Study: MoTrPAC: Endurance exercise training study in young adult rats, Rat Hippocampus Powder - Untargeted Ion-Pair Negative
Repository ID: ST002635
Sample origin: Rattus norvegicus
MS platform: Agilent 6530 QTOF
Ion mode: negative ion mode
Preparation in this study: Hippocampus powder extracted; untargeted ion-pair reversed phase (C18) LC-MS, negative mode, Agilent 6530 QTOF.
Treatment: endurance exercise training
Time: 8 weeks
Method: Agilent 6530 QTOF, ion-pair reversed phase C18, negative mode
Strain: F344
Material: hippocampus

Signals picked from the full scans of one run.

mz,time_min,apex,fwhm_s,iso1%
905.130,9.54,1.7e3,12,-
543.087,9.54,1.7e3,11,36
387.041,9.54,1.6e3,6,-
629.097,9.54,1.4e3,7,-
907.069,9.54,1.3e3,5,-
409.019,9.54,1.2e3,7,-
1026.100,9.54,1.2e3,7,-
550.025,9.54,1.2e3,6,-
998.101,9.54,1.2e3,8,-
769.039,9.54,1.1e3,6,-
708.103,9.56,1.4e3,9,51
710.043,9.56,1.1e3,6,-
742.043,9.56,1.1e3,6,-
842.067,9.56,1.0e3,8,-
653.079,9.57,2.3e3,5,-
130.051,9.57,1.9e3,14,-
450.029,9.57,1.7e3,6,-
273.965,9.57,1.3e3,5,-
456.048,9.59,3.4e3,5,-
478.029,9.59,2.1e3,5,-
415.096,9.59,1.8e3,5,-
652.340,9.59,1.5e3,8,50
435.118,9.59,1.5e3,8,-
88.041,9.59,1.2e3,12,-
675.062,9.59,1.1e3,7,-
697.044,9.59,1.1e3,4,-
281.001,9.59,9.8e2,6,-
777.075,9.61,4.4e3,6,27
974.105,9.61,2.1e3,4,-
1147.144,9.61,2.1e3,5,53
1169.126,9.61,1.9e3,5,-
392.113,9.61,1.7e3,7,-
1191.107,9.61,1.3e3,6,-
996.091,9.61,1.1e3,6,-
862.051,9.61,9.9e2,8,-
886.449,9.62,2.8e3,13,-
1040.042,9.62,2.4e3,34,-
883.475,9.62,1.9e3,15,62
659.112,9.62,1.9e3,6,39
906.124,9.62,1.9e3,6,-
927.110,9.62,1.1e3,10,-
928.108,9.62,1.1e3,6,-
1171.134,9.62,1.0e3,8,-
1183.082,9.64,2.1e3,6,-
662.048,9.64,1.5e3,6,-
878.053,9.64,1.4e3,6,-
963.149,9.64,1.3e3,5,-
709.031,9.64,1.3e3,9,-
842.422,9.64,1.3e3,8,-
884.142,9.64,1.0e3,8,117
1128.051,9.64,9.8e2,5,-
788.067,9.66,4.5e3,6,-
382.100,9.66,4.5e3,6,-
856.072,9.66,4.4e3,5,17
810.049,9.66,3.7e3,6,32
207.015,9.66,3.6e3,8,-
1084.089,9.66,2.2e3,5,-
1106.074,9.66,1.8e3,5,-
832.032,9.66,1.5e3,4,-
275.017,9.66,1.3e3,6,-
497.102,9.66,1.3e3,3,-
1033.988,9.66,1.3e3,29,-
661.027,9.66,1.1e3,6,-
941.096,9.66,1.0e3,6,-
525.020,9.67,4.9e3,8,25
1108.090,9.67,4.5e3,5,35
1045.051,9.67,4.4e3,7,36
135.030,9.67,2.7e3,7,-
740.022,9.67,1.8e3,5,-
1152.052,9.67,1.8e3,6,-
1138.369,9.67,1.8e3,6,-
917.125,9.67,1.5e3,7,-
939.105,9.67,1.3e3,7,-
963.072,9.67,1.2e3,7,-
985.041,9.67,1.2e3,7,-
1067.033,9.67,1.2e3,9,-
789.374,9.67,1.0e3,4,-
718.040,9.69,3.3e3,6,-
1130.072,9.69,3.3e3,6,37
929.005,9.69,3.2e3,6,38
672.021,9.69,3.0e3,5,30
463.999,9.69,2.9e3,7,-
968.045,9.69,2.2e3,6,26
526.996,9.69,2.0e3,8,-
823.058,9.69,1.5e3,6,-
358.056,9.69,1.5e3,5,-
990.027,9.69,1.4e3,5,-
547.002,9.69,1.2e3,9,-
639.044,9.69,1.2e3,9,-
845.040,9.69,1.1e3,5,-
801.078,9.71,2.6e3,6,29
789.075,9.71,1.9e3,8,43
694.001,9.71,1.7e3,5,-
59.015,9.71,1.6e3,14,-
679.021,9.71,1.2e3,4,-
548.980,9.71,1.1e3,7,-
1159.129,9.71,1.1e3,7,42
138.971,9.71,9.9e2,8,-
868.001,9.72,3.2e3,6,38
682.128,9.72,2.3e3,14,34
